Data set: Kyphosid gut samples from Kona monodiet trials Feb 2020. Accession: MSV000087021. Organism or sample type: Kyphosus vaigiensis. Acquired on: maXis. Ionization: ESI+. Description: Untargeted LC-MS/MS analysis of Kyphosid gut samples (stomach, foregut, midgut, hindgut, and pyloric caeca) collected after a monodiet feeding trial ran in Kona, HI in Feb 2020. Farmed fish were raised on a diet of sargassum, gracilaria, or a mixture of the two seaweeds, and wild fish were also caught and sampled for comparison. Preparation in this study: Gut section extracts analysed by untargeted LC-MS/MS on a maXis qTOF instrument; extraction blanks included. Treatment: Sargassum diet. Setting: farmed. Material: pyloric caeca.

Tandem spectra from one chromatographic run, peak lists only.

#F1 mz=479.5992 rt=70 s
{136.0620, 100};{137.0630, 10};{152.0558, 7};{216.0873, 24};{217.0890, 4}

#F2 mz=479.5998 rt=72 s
{136.0622, 100};{137.0625, 4};{152.0558, 11};{216.0884, 21}

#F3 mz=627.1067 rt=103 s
{81.0356, 6};{136.0616, 23};{152.0561, 10};{305.0525, 9};{479.9854, 4};{542.0063, 13};{560.0189, 4};{622.0364, 5};{623.0355, 9};{624.0330, 100};{625.0385, 18}

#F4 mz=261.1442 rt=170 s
{84.0455, 100};{85.0479, 5};{86.0976, 61};{102.0557, 7};{130.0507, 21};{132.1018, 13};{142.0497, 25};{152.1070, 14};{169.0879, 7};{198.1120, 26};{244.1172, 7}

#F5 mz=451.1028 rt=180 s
{81.0347, 4};{135.0294, 10};{136.0628, 11};{152.0571, 100};{153.0387, 4};{161.0592, 5}

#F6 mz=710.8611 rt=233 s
{129.1012, 24};{150.0589, 28};{157.0984, 17};{167.0811, 28};{185.0929, 29};{233.0958, 19};{251.1063, 47};{260.1064, 18};{268.1292, 36};{286.1378, 18};{435.1900, 100};{436.1924, 29};{506.2277, 26};{517.2440, 16}

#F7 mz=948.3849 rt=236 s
{245.0769, 91};{273.0721, 75};{374.1196, 43};{402.1140, 100};{531.1569, 96};{600.1779, 25};{683.2155, 46};{701.2252, 42};{772.2628, 83};{773.2639, 34};{790.2738, 24};{894.3424, 90};{895.3452, 39};{903.3563, 25}

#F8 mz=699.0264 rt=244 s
{86.0974, 15};{120.0813, 16};{129.1034, 20};{136.0754, 28};{186.0894, 13};{215.1371, 14};{223.1076, 100};{224.1125, 13};{251.1023, 42};{287.1332, 10};{380.1460, 37};{398.1688, 14};{695.3820, 12};{695.8839, 14}

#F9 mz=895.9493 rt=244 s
{223.1079, 52};{251.1029, 66};{380.1455, 100};{381.1503, 21};{398.1665, 12};{475.2250, 28};{493.2290, 15};{649.8392, 27};{650.3427, 19};{689.3579, 20};{706.3798, 9};{706.8802, 9};{802.4425, 15};{895.9497, 15}

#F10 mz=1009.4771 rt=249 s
{102.0557, 26};{158.0458, 27};{245.0772, 90};{273.0717, 96};{374.1193, 32};{402.1134, 97};{531.1551, 51};{546.6472, 20};{600.1716, 20};{701.2288, 22};{761.9523, 27};{772.2640, 38};{819.4656, 22};{1009.4788, 100}

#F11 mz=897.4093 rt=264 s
{172.0608, 19};{245.0770, 64};{287.0879, 46};{416.1301, 100};{417.1336, 20};{529.2143, 80};{530.2163, 21};{600.2516, 80};{601.2541, 23};{671.2885, 68};{672.2905, 21};{696.2807, 15};{784.3723, 27};{811.3069, 27}

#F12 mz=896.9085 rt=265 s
{172.0607, 26};{245.0771, 69};{287.0877, 49};{416.1303, 100};{417.1337, 20};{529.2150, 65};{530.2174, 19};{582.2382, 14};{600.2518, 70};{601.2547, 21};{671.2878, 52};{672.2903, 19};{784.3719, 20};{811.3071, 21}

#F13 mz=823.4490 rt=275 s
{86.0976, 65};{214.1550, 32};{242.1499, 100};{313.2259, 14};{328.1858, 14};{341.2187, 27};{360.1552, 26};{389.2401, 13};{456.2465, 34};{473.2411, 14};{595.3268, 21};{595.8323, 16};{618.3445, 30};{823.4490, 15}

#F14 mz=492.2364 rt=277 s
{86.0967, 10};{104.1087, 19};{124.9996, 5};{129.1039, 6};{171.1151, 7};{179.0509, 5};{184.0735, 100};{291.1596, 12};{474.2221, 7};{492.2369, 6}

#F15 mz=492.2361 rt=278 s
{86.0970, 8};{104.1080, 23};{124.9995, 4};{129.1029, 4};{184.0735, 100};{185.0750, 6};{258.1105, 4};{492.2375, 11}

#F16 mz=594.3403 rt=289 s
{104.1079, 22};{184.0734, 100};{185.0776, 5};{436.2099, 6};{558.3215, 5};{576.3299, 9};{594.3400, 11}

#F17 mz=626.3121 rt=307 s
{162.0219, 9};{179.0486, 16};{184.0733, 4};{233.0585, 5};{308.0909, 9};{541.0085, 11};{622.0302, 5};{623.0313, 100};{624.0337, 32}

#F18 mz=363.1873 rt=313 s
{79.0550, 4};{95.0875, 3};{104.9682, 29};{122.9794, 18};{123.1154, 3};{157.1023, 3};{193.0841, 3};{275.1267, 3};{345.1753, 30};{346.1767, 4};{363.1871, 100}

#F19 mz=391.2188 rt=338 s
{104.9684, 12};{122.9777, 4};{373.2054, 27};{374.2122, 5};{389.2200, 4};{391.2188, 100}

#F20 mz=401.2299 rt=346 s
{131.0845, 5};{231.0980, 7};{245.1121, 5};{399.2131, 18};{401.2286, 100}

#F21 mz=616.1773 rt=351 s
{184.0734, 9};{331.9630, 2};{351.9651, 3};{393.9699, 3};{540.0062, 7};{555.1696, 5};{556.1764, 2};{557.1650, 39};{558.0133, 3};{558.1644, 17};{559.1718, 3};{559.2657, 5};{614.1805, 6};{616.1765, 100}

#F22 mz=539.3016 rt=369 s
{86.0976, 7};{104.1077, 24};{125.0001, 5};{184.0736, 100};{185.0772, 4};{423.3236, 5};{441.3340, 40};{442.3367, 12};{459.3445, 58};{460.3480, 17};{524.3126, 4}

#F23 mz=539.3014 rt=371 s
{104.1072, 9};{124.9995, 4};{184.0729, 77};{423.3246, 13};{441.3330, 69};{442.3373, 19};{459.3440, 100};{460.3487, 31};{461.3521, 5};{481.2324, 5};{536.2941, 9};{537.2922, 6}

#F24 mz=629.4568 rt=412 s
{119.0865, 23};{121.1012, 21};{131.0860, 27};{133.1012, 19};{143.0867, 16};{145.1012, 21};{147.1170, 24};{157.1008, 20};{159.1177, 20};{169.1015, 21};{171.1182, 20};{199.1486, 16};{303.2311, 16};{629.4557, 100}

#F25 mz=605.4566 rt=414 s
{93.0704, 15};{95.0864, 15};{131.0858, 23};{133.1008, 17};{143.0861, 14};{145.1020, 17};{157.1019, 14};{159.1161, 13};{171.1172, 16};{184.0736, 18};{303.2316, 19};{477.3759, 16};{587.4463, 16};{605.4573, 100}

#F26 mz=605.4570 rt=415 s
{93.0708, 17};{95.0859, 16};{105.0704, 16};{107.0856, 17};{117.0712, 15};{119.0859, 19};{131.0854, 14};{143.0856, 21};{145.1011, 21};{169.1018, 14};{213.1647, 15};{303.2313, 25};{367.2645, 14};{605.4570, 100}

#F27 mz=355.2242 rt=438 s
{105.0703, 54};{117.0714, 43};{119.0897, 43};{122.0972, 31};{131.0559, 37};{131.0867, 54};{132.0820, 35};{134.0966, 73};{145.1049, 39};{159.1176, 53};{174.1291, 32};{280.2986, 44};{308.2910, 42};{355.2252, 100}

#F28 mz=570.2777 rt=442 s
{124.9369, 8};{142.9496, 6};{184.0744, 17};{465.2368, 98};{466.2405, 20};{483.2459, 100};{484.2484, 27};{485.2532, 5};{513.2931, 5};{570.2762, 11}

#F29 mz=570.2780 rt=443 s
{124.9367, 6};{184.0724, 12};{465.2361, 97};{466.2388, 22};{467.2375, 5};{483.2462, 100};{484.2498, 29};{570.2788, 8}

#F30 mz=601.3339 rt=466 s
{98.9870, 7};{155.0098, 26};{341.3045, 100};{342.3096, 32};{343.3077, 6}

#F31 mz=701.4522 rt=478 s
{184.0730, 19};{373.2114, 100};{374.2151, 25}

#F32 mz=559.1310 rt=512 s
{357.0648, 3};{358.0673, 4};{559.1311, 100}

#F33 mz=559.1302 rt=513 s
{184.8875, 8};{301.0666, 5};{357.0652, 6};{559.1309, 100}

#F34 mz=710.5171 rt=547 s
{184.8865, 4};{710.5170, 100}

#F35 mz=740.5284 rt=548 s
{184.0728, 100};{313.2720, 22};{314.2743, 6};{361.2764, 9};{362.2792, 6};{599.5032, 51};{600.5067, 18};{601.5061, 8}

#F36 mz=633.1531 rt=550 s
{264.2693, 7};{285.0074, 4};{357.0687, 5};{633.1499, 100}

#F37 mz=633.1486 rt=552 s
{184.8877, 7};{264.2680, 5};{323.1504, 4};{633.1479, 100}

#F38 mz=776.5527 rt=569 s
{91.0552, 6};{93.0707, 5};{125.0018, 7};{147.1145, 5};{184.0732, 88};{294.3160, 7};{385.2745, 100};{386.2773, 31};{392.2856, 14};{593.4508, 12};{635.5352, 9};{636.5507, 7};{717.4374, 9};{718.5176, 6}

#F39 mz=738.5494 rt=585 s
{184.0722, 19};{242.8507, 3};{313.2699, 2};{409.1729, 3};{437.2075, 2};{599.5040, 5};{691.5142, 2};{736.6086, 3};{738.5495, 100}

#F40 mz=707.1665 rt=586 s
{184.0730, 100};{185.0760, 8};{707.1673, 95}

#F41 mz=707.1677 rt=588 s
{184.0735, 91};{185.0761, 10};{186.0802, 4};{200.9493, 4};{707.1686, 100}

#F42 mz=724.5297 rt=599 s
{105.0728, 7};{158.9624, 7};{184.0760, 6};{216.9230, 6};{226.9533, 16};{266.2855, 7};{279.2666, 7};{361.2742, 40};{362.2781, 20};{364.2647, 11};{542.4948, 16};{543.5102, 8};{666.4828, 8};{722.5509, 100}

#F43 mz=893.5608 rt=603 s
{539.2421, 100};{540.2466, 36};{541.2458, 6};{615.2576, 27};{616.2613, 7};{893.5543, 30}

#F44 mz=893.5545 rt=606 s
{539.2423, 100};{540.2453, 44};{541.2501, 10};{615.2575, 18};{616.2591, 12};{893.5577, 36}

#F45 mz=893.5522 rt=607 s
{226.9510, 5};{539.2419, 100};{540.2449, 39};{541.2440, 9};{615.2581, 20};{616.2648, 9};{893.5543, 29}

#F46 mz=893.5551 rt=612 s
{539.2418, 100};{540.2468, 35};{541.2507, 7};{615.2567, 20};{616.2602, 7};{893.5569, 29}

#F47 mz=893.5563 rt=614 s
{539.2426, 100};{540.2433, 34};{541.2501, 8};{615.2567, 24};{616.2577, 9};{893.5550, 30}

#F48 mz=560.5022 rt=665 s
{90.9775, 5};{158.9644, 16};{184.8875, 3};{216.9207, 4};{218.9170, 5};{226.9508, 7};{557.4846, 3};{558.4954, 3};{560.4995, 100}

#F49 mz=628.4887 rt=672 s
{90.9792, 6};{158.9651, 21};{181.0819, 4};{216.9245, 6};{218.9217, 9};{226.9510, 14};{560.5022, 100};{561.5027, 32};{562.5114, 10};{625.3104, 7}

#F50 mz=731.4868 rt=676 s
{90.9775, 11};{158.9653, 21};{226.9511, 71};{313.2754, 7};{362.9275, 11};{598.5197, 32};{599.5177, 12};{663.4957, 100};{664.4966, 58};{665.4984, 16};{729.6081, 5}

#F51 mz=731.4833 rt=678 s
{90.9776, 4};{158.9646, 11};{226.9518, 45};{294.9388, 4};{362.9322, 5};{392.8825, 5};{408.2697, 4};{598.5161, 13};{599.5103, 5};{663.4963, 100};{664.4998, 41};{665.5074, 16}

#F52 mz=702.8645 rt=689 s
{90.9784, 6};{158.9645, 21};{226.9510, 100};{294.9388, 5};{362.9239, 11};{430.9123, 8};{639.4929, 25}

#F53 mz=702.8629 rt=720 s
{90.9775, 9};{158.9637, 39};{226.9514, 100};{227.9533, 4};{294.9377, 15};{362.9254, 21};{430.9149, 7}

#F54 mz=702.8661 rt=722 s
{90.9774, 7};{158.9657, 22};{226.9520, 100};{227.9555, 4};{294.9403, 9};{362.9272, 11};{430.9123, 7}

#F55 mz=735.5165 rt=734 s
{158.9651, 8};{226.9505, 34};{362.9286, 5};{667.5282, 100};{668.5294, 48};{669.5323, 10};{670.6089, 55};{671.6146, 23}

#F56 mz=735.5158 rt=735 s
{90.9767, 6};{158.9649, 11};{226.9516, 36};{667.5249, 100};{668.5277, 32};{669.5380, 12};{670.5378, 4};{670.6092, 48};{671.6145, 16}

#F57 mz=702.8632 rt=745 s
{90.9777, 6};{158.9642, 25};{184.0728, 4};{226.9513, 100};{227.9553, 4};{294.9385, 5};{362.9262, 16};{430.9134, 8}

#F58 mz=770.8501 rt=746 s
{90.9778, 4};{158.9639, 17};{226.9514, 100};{294.9384, 6};{362.9261, 29};{430.9139, 20}

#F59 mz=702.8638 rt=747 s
{90.9778, 7};{158.9640, 25};{184.0732, 17};{226.9515, 100};{227.9554, 6};{294.9380, 6};{362.9273, 15};{430.9137, 6}

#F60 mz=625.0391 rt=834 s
{477.9895, 4};{540.0062, 12};{622.0287, 100};{623.0312, 18}
